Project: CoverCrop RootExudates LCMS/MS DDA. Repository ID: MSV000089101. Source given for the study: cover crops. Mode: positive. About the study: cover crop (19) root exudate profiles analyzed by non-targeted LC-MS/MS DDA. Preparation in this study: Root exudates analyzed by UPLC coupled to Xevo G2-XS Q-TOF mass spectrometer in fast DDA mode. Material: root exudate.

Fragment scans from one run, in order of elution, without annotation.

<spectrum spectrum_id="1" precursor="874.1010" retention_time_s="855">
<mass_to_charge>378.7261 393.9202 627.3635 712.3388 719.4467 730.3926 844.7052 846.4860 874.0941</mass_to_charge>
<ab>43 41 56 43 66 58 88 39 1000</ab>
</spectrum>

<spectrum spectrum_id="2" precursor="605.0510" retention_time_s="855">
<mass_to_charge>281.1384 300.2334 395.3195 437.2087 535.1231 538.9440</mass_to_charge>
<ab>561 512 756 439 1000 439</ab>
</spectrum>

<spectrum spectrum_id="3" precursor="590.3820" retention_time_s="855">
<mass_to_charge>88.0769 190.1657 263.2415 315.0800 359.1989 573.0804</mass_to_charge>
<ab>645 935 710 613 871 1000</ab>
</spectrum>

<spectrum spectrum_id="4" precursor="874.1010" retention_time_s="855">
<mass_to_charge>141.1439 471.2573 474.3691 487.6747 494.3352 521.3912 702.8796 739.9090 793.9205 845.6002 857.6176 874.0955</mass_to_charge>
<ab>43 52 45 96 36 52 96 59 41 36 57 1000</ab>
</spectrum>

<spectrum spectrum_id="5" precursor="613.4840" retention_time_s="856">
<mass_to_charge>89.0569 133.0891 177.1098 219.1277 252.1479 396.3138 415.2667 490.3590 597.4704</mass_to_charge>
<ab>288 273 273 561 379 1000 318 318 318</ab>
</spectrum>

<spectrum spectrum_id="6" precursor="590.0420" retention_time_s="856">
<mass_to_charge>251.1463 261.1198 381.1143 463.3318 543.5405 544.5273 547.2318 549.4189</mass_to_charge>
<ab>964 1000 857 750 750 857 857 786</ab>
</spectrum>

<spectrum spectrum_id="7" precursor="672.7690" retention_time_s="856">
<mass_to_charge>178.9821 299.2599 323.8910 459.2889 509.4601 621.3997 636.4058 672.7680</mass_to_charge>
<ab>269 158 191 125 118 131 158 1000</ab>
</spectrum>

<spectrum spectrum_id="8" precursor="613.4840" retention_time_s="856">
<mass_to_charge>89.0633 133.0876 176.1182 221.1302 277.0970 331.1785 351.2349 414.1913 415.2444 557.1188 571.5789</mass_to_charge>
<ab>778 400 400 422 400 489 533 1000 422 444 489</ab>
</spectrum>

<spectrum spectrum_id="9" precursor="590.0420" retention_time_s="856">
<mass_to_charge>61.0850 89.0563 161.0957 281.2540 309.1945 391.2921 437.3690 517.5916</mass_to_charge>
<ab>1000 295 476 344 328 295 328 459</ab>
</spectrum>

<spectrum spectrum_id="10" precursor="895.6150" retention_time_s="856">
<mass_to_charge>342.3603 405.1185 429.1026 542.3082 630.5533 746.8453 772.8963 812.9490 846.0749 853.5625 867.4309 895.6155</mass_to_charge>
<ab>50 35 52 39 56 39 35 39 91 41 64 1000</ab>
</spectrum>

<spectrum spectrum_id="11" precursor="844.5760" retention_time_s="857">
<mass_to_charge>101.0677 404.2734 472.2039 648.6157 728.5350 730.7814 768.4998 775.1422 844.5746</mass_to_charge>
<ab>33 14 14 16 14 14 13 19 1000</ab>
</spectrum>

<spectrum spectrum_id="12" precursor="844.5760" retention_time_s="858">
<mass_to_charge>391.2045 443.7061 501.3020 571.7496 605.5544 633.4503 635.4147 674.9316 696.4951 728.4599 764.4534 826.6445 844.5804</mass_to_charge>
<ab>16 17 16 20 16 31 31 16 21 19 18 39 1000</ab>
</spectrum>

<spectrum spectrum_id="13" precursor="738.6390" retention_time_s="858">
<mass_to_charge>193.1160 305.1397 459.4453 475.0715 556.3627 638.2197 639.6266 679.4610 699.4544 738.6478</mass_to_charge>
<ab>41 45 41 52 57 48 50 41 43 1000</ab>
</spectrum>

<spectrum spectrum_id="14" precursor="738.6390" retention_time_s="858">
<mass_to_charge>415.3289 557.9396 652.7403 677.3318 738.6308</mass_to_charge>
<ab>139 139 73 88 1000</ab>
</spectrum>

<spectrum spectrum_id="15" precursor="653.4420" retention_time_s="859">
<mass_to_charge>59.0533 115.1145 116.1139 147.0659 209.1533 304.2765 311.2179 328.1236 343.1606 384.3771 435.9348 527.6841 553.3051 612.5427 620.1780 635.4194 637.6360 653.4354</mass_to_charge>
<ab>46 46 54 66 44 51 51 68 49 59 44 88 56 44 68 56 95 1000</ab>
</spectrum>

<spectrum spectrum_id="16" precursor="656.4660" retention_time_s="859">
<mass_to_charge>182.1663 185.0625 222.1288 223.1183 253.2205 317.2109 352.2979 372.1685 432.3254 535.3730 610.4111 656.4719</mass_to_charge>
<ab>54 57 83 80 71 60 92 77 54 66 54 1000</ab>
</spectrum>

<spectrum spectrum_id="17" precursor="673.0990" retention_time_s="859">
<mass_to_charge>127.1122 164.1518 307.8363 527.3674 613.5483 636.4893 673.0936</mass_to_charge>
<ab>222 211 281 234 234 538 1000</ab>
</spectrum>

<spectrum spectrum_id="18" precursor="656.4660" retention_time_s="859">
<mass_to_charge>90.9806 117.0743 179.0731 343.2192 415.2608 450.5431 511.4090 549.4494 558.4764</mass_to_charge>
<ab>377 273 1000 260 247 442 390 585 351</ab>
</spectrum>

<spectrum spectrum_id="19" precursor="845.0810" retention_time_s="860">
<mass_to_charge>269.0505 315.1323 506.2910 554.3408 585.8865 629.3773 643.4594 672.1897 675.2758 680.5060 707.6287 712.4344 712.4692 757.6730 804.5132 845.0809</mass_to_charge>
<ab>52 43 35 37 43 35 37 76 35 39 56 116 105 37 56 1000</ab>
</spectrum>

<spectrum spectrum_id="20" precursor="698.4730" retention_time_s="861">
<mass_to_charge>186.1273 237.1143 314.8474 357.3408 389.1203 437.1531 471.2993 637.3737 681.3575 698.4783</mass_to_charge>
<ab>79 79 75 94 71 102 98 102 71 1000</ab>
</spectrum>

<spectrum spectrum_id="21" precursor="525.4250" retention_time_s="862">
<mass_to_charge>89.0614 172.0859 175.0997 183.1815 282.2957 283.1717 285.2899 312.9474 327.2057</mass_to_charge>
<ab>462 487 487 949 487 872 462 1000 667</ab>
</spectrum>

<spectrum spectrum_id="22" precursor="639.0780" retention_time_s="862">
<mass_to_charge>89.0627 179.0624 283.2648 364.1587 454.3663 556.4913 571.3517 599.3666 626.9562 639.0873</mass_to_charge>
<ab>99 104 110 99 94 131 94 125 157 1000</ab>
</spectrum>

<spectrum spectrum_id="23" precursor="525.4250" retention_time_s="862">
<mass_to_charge>89.0629 124.0848 133.0917 195.1196 245.1061 382.3989 389.0154 467.2530 485.3717 525.4180</mass_to_charge>
<ab>681 275 909 335 239 215 215 287 215 1000</ab>
</spectrum>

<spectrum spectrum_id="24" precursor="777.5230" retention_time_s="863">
<mass_to_charge>119.0890 251.1696 317.1597 341.0156 405.3024 455.2929 490.3902 513.7037 619.2524 678.7769 714.7106 737.3802 777.5223</mass_to_charge>
<ab>85 54 104 52 60 54 106 54 73 54 52 47 1000</ab>
</spectrum>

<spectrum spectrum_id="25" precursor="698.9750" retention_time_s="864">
<mass_to_charge>122.0398 223.1779 328.1180 402.2810 500.4957 561.2989 680.5710 698.9854</mass_to_charge>
<ab>41 34 25 64 31 28 25 1000</ab>
</spectrum>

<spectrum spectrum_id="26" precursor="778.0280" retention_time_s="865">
<mass_to_charge>273.1602 358.1501 365.7477 495.3222 585.3773 610.4004 692.4817 693.3065 694.4717 698.4935 739.0775 763.4844 778.0363</mass_to_charge>
<ab>73 29 35 34 48 113 32 44 35 29 29 31 1000</ab>
</spectrum>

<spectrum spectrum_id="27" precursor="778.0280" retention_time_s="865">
<mass_to_charge>243.9406 244.1601 556.2093 640.2731 651.9604 661.8174 695.4286 733.4928 738.4471 756.4978 778.0392</mass_to_charge>
<ab>35 37 49 58 51 35 39 51 35 43 1000</ab>
</spectrum>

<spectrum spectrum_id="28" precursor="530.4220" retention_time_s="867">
<mass_to_charge>232.0687 292.1326 365.0797 400.1742</mass_to_charge>
<ab>604 359 1000 359</ab>
</spectrum>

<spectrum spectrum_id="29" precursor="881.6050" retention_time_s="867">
<mass_to_charge>204.1543 271.0164 273.2212 301.0682 310.2814 313.7502 320.2435 405.1735 441.7615 499.3490 528.4133 541.4067 619.3496 738.9406 854.5720 865.5798 878.6746 881.6016</mass_to_charge>
<ab>52 68 49 58 49 66 58 49 55 66 49 82 55 52 60 58 104 1000</ab>
</spectrum>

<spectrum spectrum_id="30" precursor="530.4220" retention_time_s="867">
<mass_to_charge>74.1001 135.0760 192.1104 194.1056 356.1323 363.1390 443.2846 447.3270 470.4016 474.4860 489.4297</mass_to_charge>
<ab>1000 769 769 846 769 808 692 730 962 692 923</ab>
</spectrum>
